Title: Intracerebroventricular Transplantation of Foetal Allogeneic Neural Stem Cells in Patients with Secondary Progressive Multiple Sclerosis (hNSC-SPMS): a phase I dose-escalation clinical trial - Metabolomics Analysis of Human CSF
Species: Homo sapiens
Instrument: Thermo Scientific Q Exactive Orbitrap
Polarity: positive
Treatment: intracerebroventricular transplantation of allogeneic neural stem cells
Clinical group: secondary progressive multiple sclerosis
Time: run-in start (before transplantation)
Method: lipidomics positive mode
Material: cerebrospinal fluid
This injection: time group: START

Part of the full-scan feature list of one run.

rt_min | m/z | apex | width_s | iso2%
2.08 | 341.305 | 3.0e5 | 7 | -
2.08 | 359.315 | 2.2e5 | 6 | -
2.08 | 563.090 | 1.2e5 | 10 | -
2.08 | 564.091 | 9.2e4 | 7 | -
2.10 | 387.310 | 2.2e5 | 6 | -
2.10 | 159.033 | 9.0e4 | 46 | -
2.12 | 412.388 | 3.0e5 | 9 | -
2.12 | 724.408 | 2.6e5 | 4 | -
2.12 | 659.288 | 1.5e5 | 7 | -
2.14 | 819.236 | 2.9e5 | 6 | -
2.14 | 779.211 | 2.0e5 | 5 | -
2.14 | 583.111 | 1.2e5 | 10 | -
2.14 | 297.278 | 8.8e4 | 9 | -
2.14 | 339.039 | 7.6e4 | 13 | -
2.14 | 168.102 | 7.2e4 | 185 | -
2.14 | 286.009 | 5.9e4 | 10 | -
2.16 | 536.165 | 2.9e5 | 9 | -
2.16 | 449.336 | 2.9e5 | 9 | -
2.16 | 612.217 | 2.0e5 | 7 | -
2.16 | 207.027 | 2.0e5 | 5 | -
2.16 | 286.100 | 1.9e5 | 7 | -
2.16 | 210.991 | 1.7e5 | 7 | -
2.16 | 267.998 | 1.7e5 | 10 | -
2.16 | 419.122 | 1.5e5 | 6 | -
2.16 | 610.238 | 1.2e5 | 9 | -
2.16 | 269.977 | 1.1e5 | 9 | -
2.16 | 329.035 | 1.1e5 | 12 | -
2.16 | 611.240 | 1.0e5 | 7 | -
2.16 | 301.066 | 9.5e4 | 10 | -
2.16 | 653.091 | 9.0e4 | 6 | -
2.16 | 325.022 | 8.9e4 | 12 | -
2.16 | 283.039 | 8.8e4 | 12 | -
2.16 | 286.989 | 7.2e4 | 6 | -
2.16 | 270.975 | 5.2e4 | 7 | -
2.18 | 376.317 | 2.4e5 | 10 | -
2.18 | 507.065 | 2.1e5 | 9 | -
2.18 | 553.808 | 1.9e5 | 6 | -
2.18 | 491.036 | 1.9e5 | 9 | -
2.18 | 554.532 | 1.7e5 | 6 | -
2.18 | 476.003 | 1.6e5 | 9 | -
2.18 | 563.165 | 1.6e5 | 7 | -
2.18 | 268.995 | 1.4e5 | 6 | -
2.18 | 266.988 | 1.2e5 | 7 | -
2.18 | 619.140 | 1.2e5 | 7 | -
2.18 | 564.167 | 1.1e5 | 7 | -
2.18 | 230.980 | 8.8e4 | 12 | -
2.18 | 133.013 | 7.9e4 | 7 | -
2.18 | 452.394 | 7.6e4 | 14 | -
2.18 | 227.045 | 6.9e4 | 10 | -
2.18 | 183.061 | 5.0e4 | 11 | -
2.20 | 638.126 | 2.5e5 | 4 | -
2.20 | 265.252 | 1.8e5 | 10 | -
2.20 | 429.252 | 1.8e5 | 7 | -
2.20 | 564.074 | 1.4e5 | 5 | -
2.20 | 657.193 | 1.2e5 | 10 | -
2.22 | 572.149 | 1.4e5 | 10 | -
2.24 | 732.244 | 2.1e5 | 4 | -
2.24 | 686.188 | 1.8e5 | 5 | -
2.24 | 521.117 | 1.2e5 | 7 | -
2.26 | 181.071 | 2.3e5 | 7 | -
2.26 | 506.087 | 1.9e5 | 21 | -
2.26 | 597.114 | 1.4e5 | 26 | -
2.26 | 644.188 | 1.4e5 | 5 | -
2.26 | 308.294 | 7.8e4 | 5 | -
2.26 | 210.106 | 5.1e4 | 11 | -
2.26 | 167.048 | 4.8e4 | 11 | -
2.29 | 238.078 | 3.1e5 | 6 | -
2.29 | 239.076 | 2.4e5 | 7 | -
2.29 | 709.145 | 1.9e5 | 5 | -
2.29 | 545.080 | 1.6e5 | 9 | -
2.29 | 360.324 | 1.5e5 | 5 | -
2.29 | 321.315 | 1.2e5 | 5 | -
2.29 | 311.098 | 1.0e5 | 11 | -
2.29 | 400.984 | 6.1e4 | 12 | -
2.29 | 193.071 | 5.0e4 | 7 | -
2.33 | 561.097 | 2.9e5 | 6 | -
2.33 | 547.118 | 2.6e5 | 6 | -
2.33 | 382.044 | 2.4e5 | 9 | -
2.33 | 475.185 | 2.3e5 | 6 | -
2.33 | 491.125 | 2.2e5 | 7 | -
2.33 | 949.233 | 2.1e5 | 5 | -
2.33 | 344.976 | 2.0e5 | 6 | -
2.33 | 419.085 | 1.9e5 | 9 | -
2.33 | 433.047 | 1.8e5 | 7 | -
2.33 | 627.162 | 1.6e5 | 6 | -
2.33 | 567.117 | 1.5e5 | 6 | -
2.33 | 526.139 | 1.3e5 | 5 | -
2.33 | 697.094 | 1.1e5 | 15 | -
2.33 | 343.014 | 8.3e4 | 16 | -
2.33 | 211.144 | 6.2e4 | 83 | -
2.35 | 683.235 | 3.0e5 | 4 | -
2.35 | 695.095 | 2.1e5 | 10 | -
2.35 | 324.986 | 1.5e5 | 7 | -
2.35 | 433.084 | 1.2e5 | 14 | -
2.35 | 415.341 | 1.1e5 | 9 | -
2.35 | 655.103 | 1.1e5 | 15 | -
2.35 | 579.071 | 6.0e4 | 6 | -
2.37 | 627.760 | 2.3e5 | 9 | -
2.37 | 628.641 | 1.4e5 | 6 | -
2.37 | 334.310 | 1.1e5 | 9 | -
